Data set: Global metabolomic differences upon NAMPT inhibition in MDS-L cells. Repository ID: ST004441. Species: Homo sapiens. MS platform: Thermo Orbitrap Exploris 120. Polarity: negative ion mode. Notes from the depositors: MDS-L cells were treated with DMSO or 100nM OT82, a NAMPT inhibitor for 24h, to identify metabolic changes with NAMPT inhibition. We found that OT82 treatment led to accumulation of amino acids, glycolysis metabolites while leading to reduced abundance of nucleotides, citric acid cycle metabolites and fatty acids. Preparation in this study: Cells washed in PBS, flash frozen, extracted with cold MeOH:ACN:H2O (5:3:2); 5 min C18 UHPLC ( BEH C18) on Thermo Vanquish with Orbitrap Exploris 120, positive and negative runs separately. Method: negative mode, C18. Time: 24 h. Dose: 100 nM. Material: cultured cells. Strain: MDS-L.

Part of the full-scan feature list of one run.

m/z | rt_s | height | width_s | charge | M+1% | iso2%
305.069 | 33 | 6.4e5 | 5 | 2 | 27 | -
174.041 | 33 | 7.8e5 | 2 | - | - | -
96.960 | 34 | 3.0e6 | 1 | - | - | -
302.534 | 34 | 6.7e5 | 6 | - | - | -
197.895 | 34 | 8.9e5 | 1 | - | - | -
174.947 | 34 | 6.1e5 | 2 | - | - | -
196.895 | 34 | 8.0e6 | 2 | - | - | -
134.895 | 35 | 2.3e6 | 2 | - | - | -
611.145 | 35 | 4.5e5 | 6 | - | - | -
482.961 | 36 | 1.3e6 | 4 | - | - | -
320.062 | 36 | 1.0e6 | 4 | - | - | -
565.048 | 36 | 7.2e5 | 5 | - | - | -
481.977 | 36 | 5.2e5 | 4 | - | - | -
302.052 | 36 | 4.7e5 | 4 | - | - | -
96.960 | 36 | 7.6e6 | 4 | - | - | -
194.937 | 36 | 3.7e6 | 4 | - | - | -
133.014 | 36 | 2.1e6 | 4 | - | - | -
146.046 | 36 | 2.0e6 | 2 | - | - | -
303.083 | 36 | 1.3e6 | 4 | 1 | 13 | -
136.892 | 36 | 6.7e5 | 2 | - | - | -
188.056 | 36 | 6.2e5 | 4 | - | - | -
402.011 | 36 | 4.4e5 | 5 | - | - | -
606.074 | 36 | 1.5e6 | 6 | - | - | -
512.823 | 36 | 4.9e5 | 4 | - | - | -
294.928 | 36 | 1.2e6 | 3 | - | - | -
402.995 | 36 | 1.1e6 | 5 | 1 | 11 | -
254.913 | 37 | 4.8e5 | 3 | - | - | -
684.831 | 37 | 1.3e6 | 3 | - | - | -
447.818 | 37 | 6.6e5 | 4 | - | - | -
840.310 | 37 | 5.7e5 | 2 | - | - | -
390.900 | 37 | 9.9e6 | 3 | - | - | -
488.877 | 37 | 3.9e6 | 3 | - | - | -
586.854 | 37 | 2.2e6 | 3 | - | - | -
782.808 | 37 | 9.7e5 | 2 | - | - | -
791.322 | 37 | 4.9e5 | 3 | - | - | -
194.946 | 37 | 2.2e8 | 4 | - | - | -
176.936 | 37 | 1.4e8 | 4 | 1 | 0 | 2
292.923 | 37 | 5.6e7 | 4 | 1 | 1 | -
78.959 | 37 | 3.9e7 | 4 | - | - | -
158.925 | 37 | 5.8e6 | 4 | - | - | -
174.041 | 37 | 4.4e6 | 4 | 1 | 7 | -
196.951 | 37 | 3.4e6 | 3 | - | - | -
268.983 | 37 | 2.0e6 | 4 | - | - | -
505.989 | 37 | 9.5e5 | 3 | - | - | -
147.030 | 37 | 6.0e5 | 4 | - | - | -
475.989 | 38 | 1.3e6 | 2 | - | - | -
280.036 | 38 | 5.8e5 | 2 | - | - | -
237.989 | 38 | 5.6e5 | 2 | - | - | -
671.943 | 38 | 5.1e5 | 2 | - | - | -
722.778 | 38 | 4.6e5 | 3 | - | - | -
96.970 | 38 | 3.1e8 | 4 | - | - | -
171.006 | 38 | 4.3e6 | 4 | 1 | 4 | -
98.974 | 38 | 2.7e6 | 4 | - | - | -
624.801 | 38 | 1.9e6 | 2 | - | - | -
140.012 | 38 | 6.5e5 | 3 | - | - | -
287.841 | 38 | 4.7e5 | 1 | - | - | -
80.975 | 38 | 4.5e5 | 6 | - | - | -
132.946 | 38 | 5.6e7 | 2 | - | - | -
134.943 | 38 | 1.8e7 | 2 | - | - | -
314.905 | 38 | 1.2e7 | 1 | - | - | -
412.882 | 38 | 9.3e6 | 1 | - | - | -
510.859 | 38 | 3.7e6 | 1 | - | - | -
146.046 | 38 | 3.0e6 | 2 | - | - | -
428.847 | 38 | 1.9e6 | 2 | - | - | -
191.020 | 38 | 1.4e6 | 4 | - | - | -
206.870 | 38 | 6.9e5 | 1 | - | - | -
208.867 | 38 | 5.3e5 | 1 | - | - | -
154.928 | 38 | 2.6e7 | 1 | - | - | -
216.928 | 38 | 2.0e7 | 1 | - | - | -
156.925 | 38 | 8.6e6 | 1 | - | - | -
274.887 | 38 | 8.5e6 | 1 | - | - | -
198.918 | 38 | 8.0e6 | 1 | - | - | -
136.918 | 38 | 2.5e6 | 1 | - | - | -
163.840 | 38 | 9.4e5 | 1 | - | - | -
250.860 | 38 | 8.3e5 | 1 | - | - | -
117.019 | 38 | 6.6e5 | 2 | - | - | -
165.837 | 38 | 6.6e5 | 2 | - | - | -
450.760 | 39 | 1.7e6 | 1 | - | - | -
472.742 | 39 | 1.4e6 | 1 | - | - | -
470.745 | 39 | 1.1e6 | 1 | - | - | -
414.783 | 39 | 1.0e6 | 1 | - | - | -
508.719 | 39 | 1.0e6 | 1 | - | - | -
272.843 | 39 | 5.2e6 | 1 | - | - | -
270.845 | 39 | 5.0e6 | 1 | - | - | -
330.801 | 39 | 4.5e6 | 1 | - | - | -
234.869 | 39 | 3.6e6 | 3 | - | - | -
388.760 | 39 | 3.4e6 | 2 | - | - | -
328.804 | 39 | 3.1e6 | 1 | - | - | -
410.742 | 39 | 2.6e6 | 2 | - | - | -
386.763 | 39 | 2.5e6 | 2 | - | - | -
236.866 | 39 | 2.4e6 | 3 | - | - | -
390.757 | 39 | 2.1e6 | 2 | - | - | -
332.798 | 39 | 2.1e6 | 1 | - | - | -
642.576 | 39 | 1.5e6 | 1 | - | - | -
274.840 | 39 | 1.4e6 | 2 | - | - | -
498.678 | 39 | 1.1e6 | 1 | - | - | -
439.721 | 39 | 1.1e6 | 1 | - | - | -
499.677 | 39 | 1.1e6 | 1 | 1 | 42 | -
515.644 | 39 | 1.0e6 | 1 | - | - | -
497.680 | 39 | 1.0e6 | 1 | - | - | -
506.675 | 39 | 9.4e5 | 1 | - | - | -
392.754 | 39 | 9.4e5 | 1 | - | - | -
557.635 | 39 | 9.1e5 | 1 | 1 | 34 | -
440.719 | 39 | 8.7e5 | 1 | - | - | -
590.657 | 39 | 7.9e5 | 1 | - | - | -
446.718 | 39 | 7.5e5 | 1 | - | - | -
631.562 | 39 | 7.4e5 | 1 | - | - | -
448.715 | 39 | 7.1e5 | 1 | - | - | -
673.553 | 39 | 7.0e5 | 1 | - | - | -
556.637 | 39 | 6.8e5 | 1 | - | - | -
648.615 | 39 | 6.1e5 | 1 | - | - | -
615.594 | 39 | 6.0e5 | 1 | - | - | -
438.722 | 39 | 5.3e5 | 1 | - | - | -
164.840 | 39 | 5.0e5 | 1 | - | - | -
816.451 | 39 | 4.8e5 | 1 | - | - | -
468.700 | 39 | 2.8e6 | 2 | 1 | 31 | 81
526.659 | 39 | 2.3e6 | 2 | 1 | 29 | 85
352.783 | 39 | 2.2e6 | 2 | - | - | -
586.615 | 39 | 1.8e6 | 2 | 1 | 30 | 60
644.573 | 39 | 1.8e6 | 1 | 1 | 22 | 86
584.618 | 39 | 1.7e6 | 2 | - | - | -
702.532 | 39 | 1.5e6 | 1 | 1 | 32 | 86
412.739 | 39 | 1.5e6 | 2 | - | - | -
408.745 | 39 | 1.3e6 | 2 | - | - | -
573.603 | 39 | 1.2e6 | 1 | - | - | -
544.623 | 39 | 1.1e6 | 1 | - | - | -
354.780 | 39 | 1.1e6 | 2 | - | - | -
574.601 | 39 | 1.1e6 | 1 | - | - | -
572.604 | 39 | 1.0e6 | 1 | - | - | -
530.653 | 39 | 9.9e5 | 2 | - | - | -
466.703 | 39 | 9.8e5 | 2 | - | - | -
543.625 | 39 | 9.1e5 | 1 | - | - | -
602.581 | 39 | 8.8e5 | 1 | - | - | -
603.581 | 39 | 8.7e5 | 1 | - | - | -
700.535 | 39 | 8.6e5 | 1 | - | - | -
504.677 | 39 | 8.2e5 | 1 | - | - | -
601.583 | 39 | 7.8e5 | 1 | - | - | -
486.664 | 39 | 7.7e5 | 1 | - | - | -
296.822 | 39 | 7.6e5 | 2 | - | - | -
513.647 | 39 | 6.8e5 | 1 | - | - | -
582.620 | 39 | 6.1e5 | 1 | - | - | -
764.485 | 39 | 5.8e5 | 1 | - | - | -
546.620 | 39 | 5.6e5 | 1 | 1 | 51 | -
508.671 | 39 | 5.4e5 | 2 | - | - | -
590.609 | 39 | 5.3e5 | 1 | - | - | -
614.595 | 39 | 5.2e5 | 1 | - | - | -
414.736 | 39 | 4.9e5 | 1 | - | - | -
639.548 | 39 | 4.5e5 | 1 | - | - | -
350.786 | 40 | 1.5e6 | 2 | - | - | -
760.491 | 40 | 9.8e5 | 1 | - | - | -
448.668 | 40 | 9.7e5 | 1 | - | - | -
545.622 | 40 | 9.4e5 | 1 | - | - | -
820.446 | 40 | 9.1e5 | 1 | - | - | -
818.449 | 40 | 7.9e5 | 1 | - | - | -
514.646 | 40 | 7.4e5 | 1 | - | - | -
516.643 | 40 | 7.3e5 | 1 | - | - | -
485.667 | 40 | 7.0e5 | 1 | - | - | -
662.539 | 40 | 6.9e5 | 1 | 1 | 47 | -
524.662 | 40 | 6.2e5 | 1 | - | - | -
822.444 | 40 | 5.3e5 | 1 | - | - | -
487.663 | 40 | 5.2e5 | 1 | - | - | -
590.569 | 40 | 5.0e5 | 1 | - | - | -
646.531 | 40 | 4.8e5 | 1 | - | - | -
672.554 | 40 | 4.4e5 | 1 | - | - | -
689.520 | 40 | 4.3e5 | 1 | - | - | -
92.928 | 40 | 1.2e8 | 2 | - | - | -
94.925 | 40 | 8.0e7 | 2 | - | - | -
268.801 | 40 | 3.7e7 | 2 | - | - | -
270.798 | 40 | 2.3e7 | 2 | - | - | -
266.804 | 40 | 2.2e7 | 2 | - | - | -
96.922 | 40 | 1.3e7 | 2 | - | - | -
152.884 | 40 | 1.2e7 | 2 | - | - | -
150.887 | 40 | 1.1e7 | 2 | - | - | -
210.842 | 40 | 1.0e7 | 2 | - | - | -
326.760 | 40 | 8.8e6 | 2 | - | - | -
208.845 | 40 | 8.1e6 | 2 | - | - | -
328.757 | 40 | 7.9e6 | 1 | - | - | -
272.795 | 40 | 7.1e6 | 2 | - | - | -
212.839 | 40 | 5.2e6 | 2 | - | - | -
502.633 | 40 | 5.1e6 | 2 | 1 | 13 | 69
562.588 | 40 | 4.6e6 | 1 | - | - | -
560.591 | 40 | 4.6e6 | 1 | - | - | -
154.881 | 40 | 4.2e6 | 2 | - | - | -
324.763 | 40 | 4.2e6 | 2 | - | - | -
384.718 | 40 | 3.8e6 | 2 | - | - | -
386.715 | 40 | 3.7e6 | 2 | - | - | -
558.594 | 40 | 3.6e6 | 1 | - | - | -
444.674 | 40 | 3.5e6 | 2 | - | - | -
442.677 | 40 | 3.4e6 | 2 | - | - | -
500.635 | 40 | 3.3e6 | 2 | 1 | 26 | -
794.423 | 40 | 3.3e6 | 1 | - | - | -
330.754 | 40 | 3.2e6 | 2 | - | - | -
796.419 | 40 | 3.0e6 | 1 | - | - | -
284.775 | 40 | 2.9e6 | 2 | - | - | -
618.550 | 40 | 2.7e6 | 1 | 1 | 46 | 75
564.585 | 40 | 2.3e6 | 1 | - | - | -
446.671 | 40 | 2.3e6 | 2 | - | - | -
792.426 | 40 | 2.2e6 | 1 | - | - | -
388.712 | 40 | 2.1e6 | 2 | - | - | -
798.417 | 40 | 1.8e6 | 1 | - | - | -
